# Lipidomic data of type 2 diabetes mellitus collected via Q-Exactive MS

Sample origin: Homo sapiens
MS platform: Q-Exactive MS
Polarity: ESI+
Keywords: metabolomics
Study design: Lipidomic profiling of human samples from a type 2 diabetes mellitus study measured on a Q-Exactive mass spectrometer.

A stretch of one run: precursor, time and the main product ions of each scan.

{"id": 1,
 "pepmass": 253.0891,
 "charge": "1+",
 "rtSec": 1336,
 "mz": [59.0612,108.9269,116.9681,132.9631,150.9553,168.9837,195.0361],
 "ab": [100,25,43,7,2,17,42]}

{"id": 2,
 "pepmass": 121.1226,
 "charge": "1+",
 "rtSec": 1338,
 "mz": [59.0499,60.0451,62.9296],
 "ab": [99,100,93]}

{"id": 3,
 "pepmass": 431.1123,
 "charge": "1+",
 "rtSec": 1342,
 "mz": [89.0602,89.0760,116.9682,134.9787,163.0119,195.0359,222.0206,237.0829,403.1105],
 "ab": [7,8,100,10,6,97,6,98,7]}

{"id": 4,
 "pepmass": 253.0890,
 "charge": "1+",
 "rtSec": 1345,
 "mz": [59.0612,108.9268,116.9682,126.9375,132.9631,168.9839,195.0362],
 "ab": [100,21,39,5,8,15,45]}

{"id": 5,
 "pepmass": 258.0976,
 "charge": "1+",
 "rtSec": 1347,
 "mz": [65.0792,106.0653,217.0179,240.0854,258.0966],
 "ab": [3,16,100,5,94]}

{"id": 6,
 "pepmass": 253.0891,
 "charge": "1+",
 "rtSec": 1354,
 "mz": [59.0612,108.9269,116.9682,126.9371,132.9627,168.9840,195.0361],
 "ab": [100,24,42,5,9,15,40]}

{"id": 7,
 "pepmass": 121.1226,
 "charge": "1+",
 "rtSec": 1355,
 "mz": [53.0030,59.0501,60.0452,60.0533,62.9297,93.0450],
 "ab": [34,36,39,31,28,100]}

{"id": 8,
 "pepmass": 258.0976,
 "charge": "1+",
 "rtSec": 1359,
 "mz": [75.9732,104.1069,106.0655,217.0177,225.1984,258.0967],
 "ab": [3,5,24,97,3,100]}

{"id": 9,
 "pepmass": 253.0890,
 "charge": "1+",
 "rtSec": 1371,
 "mz": [59.0612,108.9267,116.9682,126.9369,132.9631,168.9837,193.0027,195.0361],
 "ab": [100,23,45,3,8,12,4,43]}

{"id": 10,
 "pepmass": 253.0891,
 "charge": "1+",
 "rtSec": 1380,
 "mz": [59.0612,108.9269,116.9682,126.9369,132.9631,168.9840,195.0361],
 "ab": [100,24,39,4,7,13,39]}

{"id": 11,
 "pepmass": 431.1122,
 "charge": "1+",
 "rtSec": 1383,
 "mz": [50.9076,93.8650,116.9680,134.9789,195.0359,237.0830,366.0214],
 "ab": [5,6,94,8,100,66,6]}

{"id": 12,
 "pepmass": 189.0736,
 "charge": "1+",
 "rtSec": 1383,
 "mz": [52.0829,70.0659,88.0220,90.0178,93.0574,106.0656,106.9048,119.0271,123.9641,147.9312,149.0231,167.0230,189.0733],
 "ab": [4,5,10,9,7,25,22,9,7,6,100,9,67]}

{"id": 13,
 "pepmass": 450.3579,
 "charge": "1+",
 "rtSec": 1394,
 "mz": [59.0612,60.0816,60.9117,61.9823,91.0272,116.1300,149.0237,153.8791,179.0769,271.9135,327.3168],
 "ab": [53,100,6,6,6,6,31,6,7,6,6]}

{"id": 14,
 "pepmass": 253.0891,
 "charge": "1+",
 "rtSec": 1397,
 "mz": [59.0612,108.9268,116.9682,126.9372,132.9628,150.9557,168.9837,195.0361],
 "ab": [100,24,46,3,7,4,18,48]}

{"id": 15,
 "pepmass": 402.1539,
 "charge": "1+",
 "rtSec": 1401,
 "mz": [70.0533,83.0610,105.0702,173.0211,183.0408,188.0686,198.0523,200.0685,212.0679,216.0631,229.0947,241.0954,257.0893,262.0821,331.1307,374.1475,375.1494,402.1544],
 "ab": [6,12,5,10,4,6,4,5,5,4,6,20,6,4,5,100,4,14]}

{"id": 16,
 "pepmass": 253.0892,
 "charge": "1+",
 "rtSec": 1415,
 "mz": [59.0612,108.9268,116.9682,126.9369,132.9631,168.9839,195.0361],
 "ab": [100,25,43,4,7,17,51]}

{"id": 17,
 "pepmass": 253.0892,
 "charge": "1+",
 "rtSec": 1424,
 "mz": [59.0612,108.9268,116.9681,126.9371,132.9632,150.9556,168.9838,195.0360],
 "ab": [100,23,37,6,8,2,15,46]}

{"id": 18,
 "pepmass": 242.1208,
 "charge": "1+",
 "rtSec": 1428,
 "mz": [98.9760,106.0655,116.9858,117.0228,140.0019,158.0121,196.0803,214.0882,242.1203],
 "ab": [22,30,11,3,3,3,2,3,100]}

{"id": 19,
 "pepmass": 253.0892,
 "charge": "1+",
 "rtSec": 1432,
 "mz": [59.0612,108.9269,116.9683,126.9373,132.9632,150.9559,168.9839,193.0033,195.0361],
 "ab": [100,23,45,5,9,2,18,4,51]}

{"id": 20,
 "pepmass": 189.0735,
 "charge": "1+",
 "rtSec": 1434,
 "mz": [88.0222,90.0177,106.0654,106.9051,109.9143,119.0273,126.0921,128.1073,128.1405,149.0232,167.0240,189.0731],
 "ab": [8,8,6,8,4,5,5,4,4,100,6,61]}

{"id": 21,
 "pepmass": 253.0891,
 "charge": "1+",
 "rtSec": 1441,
 "mz": [59.0612,108.9268,116.9683,126.9371,132.9629,168.9836,193.0029,195.0361],
 "ab": [100,24,46,2,9,17,2,45]}

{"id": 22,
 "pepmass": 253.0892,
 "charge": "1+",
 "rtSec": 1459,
 "mz": [59.0612,108.9269,116.9683,126.9371,132.9628,150.9560,168.9840,193.0035,195.0363],
 "ab": [100,25,51,5,11,4,20,2,54]}

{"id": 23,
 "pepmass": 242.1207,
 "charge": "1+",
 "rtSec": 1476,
 "mz": [58.0660,80.9486,90.9770,98.9755,106.0654,116.9860,158.0117,190.7895,196.0792,199.1227,214.0881,242.1202],
 "ab": [2,2,2,15,31,7,3,2,2,2,3,100]}

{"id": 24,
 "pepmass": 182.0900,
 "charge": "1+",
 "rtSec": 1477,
 "mz": [51.0550,56.9655,88.9324,96.9143,98.9758,98.9847,116.9860,117.9891,123.0918,134.9872,134.9966,140.9910,142.1215,165.1370,176.9299,182.0904],
 "ab": [4,6,5,5,100,41,70,6,23,5,30,8,8,7,5,69]}

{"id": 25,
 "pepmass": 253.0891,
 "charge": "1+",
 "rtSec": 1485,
 "mz": [59.0612,108.9269,116.9682,126.9374,132.9631,168.9840,193.0033,195.0361],
 "ab": [100,21,41,5,6,13,3,42]}

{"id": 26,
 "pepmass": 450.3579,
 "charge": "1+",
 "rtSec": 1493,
 "mz": [59.0612,60.0816,85.9274,99.0386,105.0059,149.0236,248.3003,279.9225],
 "ab": [50,100,6,6,7,40,7,7]}

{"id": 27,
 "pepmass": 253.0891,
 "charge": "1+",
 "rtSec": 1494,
 "mz": [59.0612,108.9268,116.9682,126.9370,132.9632,168.9840,195.0361],
 "ab": [100,20,43,4,6,16,42]}

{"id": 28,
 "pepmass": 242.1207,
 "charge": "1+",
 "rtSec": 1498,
 "mz": [95.1327,98.9755,106.0654,116.9860,134.9961,158.0124,176.7911,190.2230,196.0794,214.0900,240.0112,242.1202],
 "ab": [2,13,34,7,2,3,2,2,3,2,2,100]}
